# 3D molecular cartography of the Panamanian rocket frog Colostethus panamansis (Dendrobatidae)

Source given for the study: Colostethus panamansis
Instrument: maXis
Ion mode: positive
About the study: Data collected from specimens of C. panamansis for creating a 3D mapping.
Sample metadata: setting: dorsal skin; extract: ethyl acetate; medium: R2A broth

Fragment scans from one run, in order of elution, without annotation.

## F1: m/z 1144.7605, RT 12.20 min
302.231 (400), 514.344 (582), 532.425 (358), 613.432 (999), 614.435 (322), 714.561 (641), 843.624 (626), 844.629 (321), 1126.836 (690), 1127.833 (381)

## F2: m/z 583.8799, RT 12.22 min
135.139 (159), 153.153 (333), 170.183 (999), 171.186 (110), 172.121 (105), 226.220 (458), 257.265 (129), 274.232 (391), 302.231 (121), 466.212 (106)

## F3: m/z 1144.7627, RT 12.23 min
302.229 (437), 514.346 (735), 532.422 (463), 613.431 (999), 614.435 (468), 714.563 (784), 843.623 (757), 844.631 (341), 1126.833 (596), 1127.837 (557)

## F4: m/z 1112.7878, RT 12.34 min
256.272 (447), 284.270 (622), 496.388 (947), 581.451 (481), 595.476 (960), 700.539 (842), 829.607 (999), 830.612 (396), 1094.861 (745), 1095.859 (690)

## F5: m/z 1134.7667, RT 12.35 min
520.349 (369), 595.475 (771), 683.525 (405), 701.564 (435), 830.580 (387), 910.741 (389), 1094.863 (349), 1112.891 (481), 1113.872 (999), 1114.883 (604)

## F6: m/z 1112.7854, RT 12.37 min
284.270 (274), 496.387 (638), 518.407 (258), 595.473 (999), 596.477 (345), 700.543 (509), 829.604 (593), 830.609 (293), 1094.860 (498), 1095.862 (343)

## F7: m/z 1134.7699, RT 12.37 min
496.382 (341), 595.472 (933), 596.467 (420), 700.546 (325), 829.604 (386), 1095.856 (383), 1096.846 (362), 1112.871 (999), 1113.903 (867), 1114.868 (430)

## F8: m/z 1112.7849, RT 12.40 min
284.271 (557), 496.386 (639), 518.407 (377), 595.473 (999), 596.475 (371), 700.544 (633), 829.609 (726), 830.617 (359), 1094.857 (616), 1095.865 (452)

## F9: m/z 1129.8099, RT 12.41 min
496.384 (186), 595.472 (329), 596.477 (225), 700.547 (324), 829.608 (316), 1094.854 (355), 1095.863 (200), 1112.868 (999), 1113.877 (660), 1114.883 (182)

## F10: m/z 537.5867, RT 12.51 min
254.288 (58), 281.343 (228), 282.327 (999), 283.329 (175), 299.354 (78)

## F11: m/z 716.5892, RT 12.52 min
95.101 (164), 129.120 (113), 135.138 (178), 269.202 (106), 311.319 (145), 575.603 (999), 576.600 (276), 577.614 (353), 578.612 (123), 713.603 (125)

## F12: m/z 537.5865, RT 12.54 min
254.291 (47), 281.343 (236), 282.328 (999), 283.331 (121), 299.359 (141), 300.364 (68), 535.376 (44)

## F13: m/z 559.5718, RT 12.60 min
123.062 (446), 141.127 (429), 237.191 (463), 238.262 (999), 256.264 (783), 274.181 (476), 288.211 (468), 299.122 (476), 374.416 (429), 557.542 (489)

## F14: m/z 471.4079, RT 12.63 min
136.100 (555), 138.079 (518), 151.173 (999), 238.211 (491), 261.113 (497), 271.082 (534), 286.265 (518), 301.167 (491), 362.124 (486), 469.321 (838)

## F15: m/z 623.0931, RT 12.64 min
289.995 (127), 332.012 (143), 352.017 (129), 394.036 (247), 416.046 (207), 456.061 (167), 476.074 (226), 478.071 (492), 540.098 (999), 558.114 (313)

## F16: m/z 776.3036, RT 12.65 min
223.102 (423), 285.056 (268), 299.112 (709), 355.134 (999), 356.138 (467), 357.128 (312), 359.093 (388), 371.164 (578), 373.147 (192), 429.163 (460)

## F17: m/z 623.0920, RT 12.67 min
332.010 (146), 394.040 (285), 414.046 (162), 416.046 (151), 456.065 (254), 476.074 (306), 478.073 (330), 540.096 (999), 541.100 (215), 558.109 (339)

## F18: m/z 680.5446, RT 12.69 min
439.280 (267), 495.349 (854), 496.353 (341), 551.424 (999), 552.422 (407), 607.491 (456), 608.500 (263), 635.378 (104), 663.562 (412), 664.564 (224)

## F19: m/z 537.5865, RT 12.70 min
281.343 (151), 282.327 (999), 283.331 (178), 299.357 (147)

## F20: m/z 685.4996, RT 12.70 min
167.082 (468), 205.112 (457), 215.205 (446), 261.157 (390), 341.081 (409), 351.252 (390), 553.430 (999), 608.492 (840), 609.499 (472), 669.712 (405)

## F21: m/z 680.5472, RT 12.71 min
123.060 (85), 439.282 (279), 495.352 (747), 496.358 (384), 551.420 (999), 552.428 (233), 607.492 (778), 608.496 (283), 663.570 (490), 664.571 (312)

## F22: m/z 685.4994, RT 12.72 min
122.107 (487), 328.062 (525), 355.185 (582), 365.184 (560), 497.354 (999), 543.911 (478), 585.943 (773), 609.498 (556), 665.578 (582), 683.436 (752)

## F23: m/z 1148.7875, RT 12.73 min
355.127 (999), 357.141 (503), 371.163 (623), 595.464 (507), 596.484 (376), 843.625 (355), 1110.878 (353), 1126.862 (347), 1127.883 (590), 1128.891 (351)

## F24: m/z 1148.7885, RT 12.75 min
284.271 (674), 355.134 (491), 496.389 (516), 595.474 (773), 714.548 (508), 715.568 (538), 1126.891 (493), 1127.876 (999), 1128.870 (659), 1128.912 (677)

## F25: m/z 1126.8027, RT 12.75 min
256.271 (289), 284.272 (483), 496.387 (793), 532.423 (469), 595.470 (999), 596.474 (419), 714.561 (683), 843.623 (772), 1108.874 (926), 1109.872 (593)

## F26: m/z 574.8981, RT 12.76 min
97.083 (77), 115.092 (89), 219.171 (85), 238.263 (107), 244.223 (116), 256.270 (999), 257.272 (177), 284.269 (227), 285.272 (83), 496.397 (126)

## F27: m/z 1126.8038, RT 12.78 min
284.271 (401), 496.385 (525), 532.423 (285), 595.472 (999), 596.475 (288), 714.557 (574), 843.625 (488), 844.628 (286), 1108.874 (426), 1109.877 (357)

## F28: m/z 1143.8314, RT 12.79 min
355.133 (166), 496.385 (257), 595.467 (327), 714.564 (314), 843.624 (302), 1108.878 (343), 1109.886 (361), 1126.886 (999), 1127.892 (620), 1128.897 (306)

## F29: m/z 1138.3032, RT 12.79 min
595.466 (105), 714.561 (110), 843.623 (147), 844.626 (102), 1108.873 (126), 1109.880 (121), 1110.875 (61), 1126.885 (999), 1127.890 (538), 1128.898 (193)

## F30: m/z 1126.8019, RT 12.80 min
284.270 (327), 496.388 (621), 532.426 (306), 595.470 (999), 596.474 (390), 714.561 (543), 843.622 (540), 844.637 (246), 1108.874 (508), 1109.879 (256)
